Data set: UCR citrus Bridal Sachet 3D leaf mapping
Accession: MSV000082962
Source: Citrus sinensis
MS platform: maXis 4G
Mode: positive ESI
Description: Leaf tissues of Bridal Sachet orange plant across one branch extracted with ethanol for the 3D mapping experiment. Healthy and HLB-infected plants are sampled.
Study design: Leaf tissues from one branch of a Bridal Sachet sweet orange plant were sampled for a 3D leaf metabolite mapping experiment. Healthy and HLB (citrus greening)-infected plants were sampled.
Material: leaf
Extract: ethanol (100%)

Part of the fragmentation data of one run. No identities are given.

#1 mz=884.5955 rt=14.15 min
884.5986: 100, 868.5612: 6, 867.5764: 9, 758.4608: 4, 757.4775: 10, 715.4820: 5, 714.4474: 11, 713.4487: 22, 321.2407: 4, 317.9250: 3, 311.2967: 7, 277.2218: 14, 246.1063: 3, 235.1937: 4, 233.1906: 13, 219.1219: 4, 177.1114: 3, 175.0960: 3, 158.9623: 3, 135.0786: 3, 133.0860: 10, 121.0650: 6

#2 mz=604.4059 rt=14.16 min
604.4097: 100, 602.8567: 11, 602.3610: 19, 559.3931: 12, 540.8212: 9, 538.3423: 20, 537.3460: 49, 493.3845: 9, 491.2769: 13, 359.2265: 10, 289.0396: 12, 277.2167: 18, 252.8686: 10, 250.1455: 13, 233.1843: 16, 219.1743: 14, 219.1295: 10, 155.0659: 11, 133.0928: 25, 121.0626: 16, 90.9780: 12, 89.0611: 22

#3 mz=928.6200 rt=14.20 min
928.6168: 100, 911.5997: 11, 802.5146: 6, 759.4897: 10, 758.4747: 21, 757.4747: 58, 670.4117: 6, 669.4166: 14, 625.3802: 7, 507.2879: 12, 338.8273: 6, 315.1739: 7, 312.2971: 6, 311.2959: 15, 277.2156: 25, 255.1549: 7, 233.1954: 28, 226.9469: 6, 165.0949: 8, 133.0867: 15, 121.0662: 10, 89.0601: 7

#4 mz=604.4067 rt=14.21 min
604.4106: 100, 567.8274: 9, 545.3541: 8, 544.3011: 12, 538.3440: 8, 537.3378: 35, 491.2924: 14, 457.4070: 8, 345.7474: 10, 321.2415: 11, 277.2138: 29, 264.1445: 10, 259.2088: 8, 254.1349: 11, 233.1871: 17, 226.9478: 22, 190.8914: 8, 147.0786: 8, 133.0850: 14, 121.0661: 20, 90.9756: 8, 89.0585: 29

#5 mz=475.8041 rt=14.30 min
474.2960: 25, 467.7899: 60, 467.2883: 37, 460.2837: 26, 459.2843: 100, 415.2598: 24, 411.7303: 49, 411.2314: 47, 409.2575: 44, 408.7480: 42, 361.2248: 29, 346.2205: 23, 277.2139: 46, 260.1247: 26, 254.1392: 52, 233.1856: 51, 188.1006: 27, 177.1133: 39, 159.0623: 25, 133.0837: 87, 131.0710: 32, 89.0589: 95

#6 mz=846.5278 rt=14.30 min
846.5275: 100, 844.6987: 3, 843.6775: 14, 843.5752: 3, 842.6713: 25, 842.5727: 10, 774.4403: 4, 759.4834: 3, 714.4380: 7, 713.4393: 10, 507.2756: 3, 479.2464: 3, 435.2335: 4, 420.2363: 3, 331.1717: 4, 312.2950: 13, 311.2948: 47, 277.2155: 7, 243.1256: 3, 234.1939: 3, 199.0961: 5, 133.0829: 5

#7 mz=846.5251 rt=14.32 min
846.5277: 100, 844.6795: 5, 844.5993: 4, 844.5432: 4, 843.6724: 14, 843.5808: 7, 842.6716: 13, 842.5726: 11, 773.4503: 3, 714.4482: 11, 713.4413: 14, 669.4260: 3, 595.3226: 3, 507.2808: 3, 419.2306: 5, 311.2933: 30, 259.1113: 3, 243.1207: 3, 233.1882: 4, 215.0986: 3, 199.0961: 5, 133.0849: 3

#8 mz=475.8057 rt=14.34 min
473.3248: 26, 467.8051: 28, 464.8096: 39, 459.2754: 81, 411.2288: 100, 409.2558: 35, 408.7574: 55, 407.2070: 33, 317.6912: 29, 277.2175: 40, 233.1817: 25, 226.1276: 28, 221.1350: 45, 209.1154: 49, 177.1132: 36, 166.0892: 49, 165.0915: 29, 157.0854: 25, 150.0636: 26, 147.0829: 29, 133.0853: 97, 89.0592: 67

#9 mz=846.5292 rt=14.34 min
846.5294: 100, 843.6757: 5, 843.5816: 3, 842.6774: 9, 842.6243: 3, 842.5728: 12, 714.4360: 6, 713.4466: 11, 669.4166: 4, 625.3946: 3, 617.4989: 2, 507.2830: 6, 419.2267: 7, 392.2034: 2, 332.1789: 2, 312.3025: 3, 311.2921: 15, 277.2141: 3, 271.1527: 4, 243.1338: 2, 233.1948: 4, 232.0922: 3

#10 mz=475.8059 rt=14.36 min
467.7915: 37, 467.2930: 100, 466.3425: 26, 465.3080: 24, 460.2840: 23, 459.2799: 76, 411.7352: 45, 411.2304: 54, 408.7512: 37, 327.2115: 35, 277.2160: 32, 274.8805: 25, 254.1411: 31, 253.1476: 26, 234.1928: 25, 232.1258: 33, 177.1101: 29, 171.0612: 30, 166.0916: 23, 133.0849: 44, 113.1295: 34, 89.0614: 95

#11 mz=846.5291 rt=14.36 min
846.5253: 100, 844.5952: 3, 843.6836: 5, 843.5714: 6, 842.6776: 7, 842.5803: 11, 714.4467: 7, 713.4384: 19, 567.2970: 3, 523.2775: 3, 507.2744: 6, 463.2204: 3, 420.2327: 4, 419.2310: 5, 375.1908: 3, 312.2930: 3, 311.2901: 9, 287.1451: 3, 278.2198: 3, 246.1052: 4, 228.1279: 3, 215.0901: 3

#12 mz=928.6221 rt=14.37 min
928.6243: 100, 912.1961: 4, 911.5863: 7, 801.4974: 5, 759.5150: 4, 758.4885: 8, 757.4646: 25, 625.3787: 3, 581.3643: 4, 478.3895: 5, 397.2462: 4, 388.9488: 4, 311.2797: 4, 299.1883: 6, 277.2177: 16, 277.0722: 4, 233.1897: 12, 165.0904: 7, 133.0868: 9, 121.0635: 9, 106.9482: 4, 89.0602: 11

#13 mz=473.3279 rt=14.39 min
471.3368: 34, 467.2989: 73, 465.8204: 42, 464.8120: 44, 461.7804: 32, 459.2822: 66, 411.2310: 93, 359.2070: 61, 345.7492: 26, 322.2423: 25, 271.1475: 26, 259.1157: 24, 233.1772: 28, 209.1184: 36, 177.1110: 50, 166.0893: 52, 165.0922: 39, 133.0866: 45, 124.0790: 26, 121.0626: 50, 89.0618: 100, 89.0465: 24

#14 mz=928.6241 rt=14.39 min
928.6266: 100, 911.5684: 4, 801.4776: 5, 759.4793: 5, 758.4831: 7, 758.4410: 4, 757.4764: 17, 756.4979: 3, 727.4087: 3, 713.4515: 9, 669.4187: 3, 321.2457: 4, 317.8822: 6, 311.2914: 3, 277.2247: 4, 233.1847: 4, 193.1299: 3, 162.9987: 4, 134.0859: 3, 99.0841: 3, 90.9767: 3, 89.0585: 3

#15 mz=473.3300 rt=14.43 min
467.2929: 21, 459.2711: 19, 411.2254: 29, 409.2544: 23, 359.2078: 54, 315.1746: 20, 277.2282: 30, 254.1408: 24, 233.1871: 29, 221.1362: 22, 210.1051: 33, 209.1139: 26, 191.1037: 17, 188.1023: 29, 165.0917: 22, 134.0899: 17, 133.0872: 100, 122.0665: 17, 121.0657: 29, 89.0593: 35, 87.0493: 30, 82.9448: 18

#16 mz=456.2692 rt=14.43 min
456.2676: 100, 454.3040: 9, 454.2382: 8, 453.1866: 7, 445.2768: 14, 428.2996: 10, 389.2068: 6, 372.7427: 6, 305.1584: 8, 277.2189: 9, 274.1188: 5, 252.8766: 6, 232.1225: 8, 226.9559: 9, 193.1269: 5, 188.1050: 12, 184.8890: 6, 166.0909: 9, 144.0748: 6, 133.0900: 11, 89.0598: 14, 82.9470: 5

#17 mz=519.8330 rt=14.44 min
517.3726: 51, 511.8218: 38, 511.3200: 100, 508.8528: 32, 503.3317: 34, 455.7419: 43, 455.2508: 32, 452.7810: 77, 323.7291: 50, 321.2311: 34, 301.7513: 29, 292.1608: 28, 248.1285: 33, 233.1896: 30, 216.9194: 28, 199.1122: 34, 177.1098: 99, 166.0908: 44, 165.0934: 30, 158.9664: 43, 133.0843: 48, 89.0606: 78

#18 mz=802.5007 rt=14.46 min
802.5008: 100, 799.5410: 5, 798.6398: 4, 798.5502: 6, 781.5089: 2, 729.4042: 5, 670.4266: 2, 669.4221: 5, 552.3130: 2, 551.3071: 3, 463.2483: 2, 419.2206: 2, 391.1974: 2, 347.1740: 3, 312.2968: 2, 311.2920: 6, 288.1581: 2, 257.1355: 2, 243.1162: 2, 233.1936: 2, 199.0957: 2, 171.0619: 3

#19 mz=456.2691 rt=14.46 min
456.2707: 100, 453.7850: 5, 453.2744: 10, 453.2346: 5, 453.1621: 5, 445.2772: 7, 425.2452: 5, 392.2541: 4, 391.2026: 4, 389.8844: 4, 389.2096: 4, 370.2308: 4, 348.2166: 5, 304.1997: 4, 277.2195: 5, 254.1369: 5, 210.1184: 5, 188.1036: 4, 158.9646: 6, 131.0588: 4, 107.0888: 5, 87.0434: 4

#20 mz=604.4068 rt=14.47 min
604.4064: 100, 601.3480: 11, 601.3102: 11, 599.3616: 11, 587.3566: 7, 566.8417: 8, 537.3542: 11, 478.7823: 7, 406.7108: 7, 406.2055: 7, 277.2139: 22, 253.1556: 9, 234.1946: 13, 224.1393: 7, 221.1367: 14, 178.0948: 8, 177.1130: 8, 165.0928: 10, 158.9617: 10, 134.0890: 8, 90.9751: 7, 89.0603: 29

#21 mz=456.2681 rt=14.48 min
456.2697: 100, 454.2189: 4, 453.8020: 5, 453.2169: 6, 445.2839: 5, 445.0959: 5, 390.7043: 5, 389.2195: 4, 304.6913: 4, 303.1594: 5, 287.1394: 5, 282.6888: 5, 282.1793: 6, 278.9119: 4, 276.1541: 4, 270.1459: 4, 217.1263: 4, 210.1190: 7, 184.8883: 7, 177.1088: 4, 90.9757: 7, 89.0594: 15

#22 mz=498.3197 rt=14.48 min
496.3232: 26, 495.3181: 100, 494.3083: 6, 489.3014: 4, 486.8301: 5, 433.2415: 5, 362.9212: 5, 326.2077: 7, 232.1272: 6, 226.9516: 15, 177.1129: 4, 133.0836: 11, 89.0586: 13

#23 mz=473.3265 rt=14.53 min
459.2827: 48, 427.3138: 21, 412.2224: 22, 411.2459: 44, 411.2249: 59, 408.7428: 29, 360.2174: 29, 359.2034: 81, 348.2133: 24, 332.1919: 30, 315.1800: 21, 278.2161: 23, 277.2212: 27, 233.1914: 28, 200.9450: 23, 188.0975: 46, 166.0876: 72, 165.0879: 46, 147.0829: 34, 144.0732: 55, 133.0853: 71, 89.0613: 100

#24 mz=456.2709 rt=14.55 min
456.2713: 100, 454.3515: 4, 453.7958: 5, 453.2205: 4, 445.7798: 6, 445.2850: 5, 441.2661: 4, 407.2068: 4, 393.2099: 5, 391.2025: 4, 389.2066: 4, 320.8609: 3, 304.6950: 3, 276.1440: 3, 270.1556: 3, 195.9711: 3, 195.0099: 4, 188.1089: 3, 177.1060: 5, 133.0941: 4, 121.0612: 3, 89.0591: 9

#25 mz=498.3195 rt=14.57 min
498.3247: 8, 496.3253: 39, 495.3194: 100, 494.3205: 10, 489.3043: 7, 487.8328: 4, 486.8277: 8, 433.2485: 9, 431.2699: 5, 383.1970: 5, 298.1711: 4, 294.9436: 7, 233.1902: 10, 226.9503: 43, 188.1040: 5, 184.8903: 6, 177.1106: 8, 166.0947: 4, 165.0886: 5, 133.0871: 17, 121.0644: 7, 89.0601: 14

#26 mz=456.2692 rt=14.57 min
456.2719: 100, 454.2657: 5, 447.2689: 5, 445.7850: 4, 445.2900: 5, 435.2207: 5, 408.2089: 4, 407.1970: 7, 390.7309: 5, 390.2220: 4, 389.7125: 3, 304.7070: 3, 300.9654: 3, 277.2124: 11, 276.1496: 3, 254.1481: 3, 250.1335: 5, 210.1175: 4, 144.0809: 3, 133.0868: 5, 103.0366: 3, 89.0576: 8

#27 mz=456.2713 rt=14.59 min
456.2703: 100, 453.7950: 13, 451.2287: 7, 445.2887: 12, 435.2342: 8, 414.7618: 5, 389.6981: 6, 389.2156: 7, 326.7173: 6, 304.1892: 8, 282.1797: 6, 270.1412: 5, 250.1167: 6, 241.1268: 6, 233.1933: 7, 233.1717: 5, 221.1477: 6, 210.1253: 9, 167.1023: 6, 133.0846: 7, 89.0671: 5, 82.9490: 5

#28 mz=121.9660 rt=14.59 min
122.0955: 17, 121.9663: 100

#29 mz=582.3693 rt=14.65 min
582.3702: 100, 579.4213: 10, 562.3984: 7, 562.3710: 6, 509.2810: 7, 371.2385: 11, 331.1622: 6, 323.7213: 6, 275.1484: 6, 262.1109: 12, 243.1195: 15, 232.1230: 6, 232.0467: 7, 226.9510: 10, 221.1485: 10, 208.1386: 7, 202.0819: 5, 185.1489: 6, 177.1090: 8, 171.0711: 6, 139.0723: 5, 87.0414: 7

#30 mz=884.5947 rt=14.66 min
884.5941: 100, 868.5641: 5, 867.5516: 5, 837.4095: 3, 576.6616: 3, 495.0142: 4, 463.2690: 2, 419.2277: 3, 410.3099: 3, 278.2202: 4, 277.2180: 6, 255.1637: 3, 234.8779: 3, 233.1877: 6, 226.9491: 4, 177.1197: 3, 147.0830: 3, 135.1035: 3, 135.0841: 3, 133.0856: 6, 121.0606: 3, 89.0588: 14

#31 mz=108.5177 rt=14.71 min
106.0145: 40, 105.0139: 44, 99.9452: 9, 98.0123: 100, 97.0277: 16, 97.0094: 39, 96.0098: 67, 93.0197: 18, 92.9507: 11, 89.0101: 16, 88.0051: 22, 87.0062: 84, 78.0032: 9

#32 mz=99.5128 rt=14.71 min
98.0088: 29, 97.0095: 100, 96.0439: 6, 96.0104: 17, 90.0011: 5, 89.9773: 6, 88.0059: 25, 87.0030: 12, 85.0182: 6

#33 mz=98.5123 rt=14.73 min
97.0089: 12, 96.0095: 100, 88.0031: 15, 87.0852: 4, 87.0045: 79

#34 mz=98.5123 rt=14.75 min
97.0093: 16, 96.0096: 76, 88.0075: 7, 87.0040: 100

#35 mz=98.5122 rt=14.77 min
96.0096: 90, 90.9480: 4, 87.0042: 100, 77.9998: 8

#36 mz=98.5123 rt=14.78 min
97.0109: 20, 96.0094: 71, 90.9477: 4, 89.9367: 5, 87.0042: 100, 86.0604: 5, 82.9960: 6, 78.0000: 4

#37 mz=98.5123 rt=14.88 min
96.0091: 100, 95.0100: 6, 87.0050: 88, 86.0075: 4, 77.9980: 8

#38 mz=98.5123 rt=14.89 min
96.0096: 87, 90.9496: 4, 87.0041: 100

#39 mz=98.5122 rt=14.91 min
97.0101: 5, 96.0088: 74, 87.0045: 100

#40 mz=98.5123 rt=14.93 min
96.0095: 81, 90.9477: 8, 87.0047: 100

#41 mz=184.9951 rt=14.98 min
181.9527: 42, 179.9566: 13, 177.9881: 15, 163.9417: 8, 161.9477: 14, 160.9666: 16, 159.9689: 100, 158.9970: 10, 154.9555: 10, 153.9523: 11, 152.9707: 8, 148.9773: 27, 145.9561: 15, 145.9267: 13, 141.9587: 56, 136.9493: 18, 129.9592: 9, 128.9560: 14, 123.9460: 15, 116.9785: 12, 113.9645: 18, 90.9499: 31
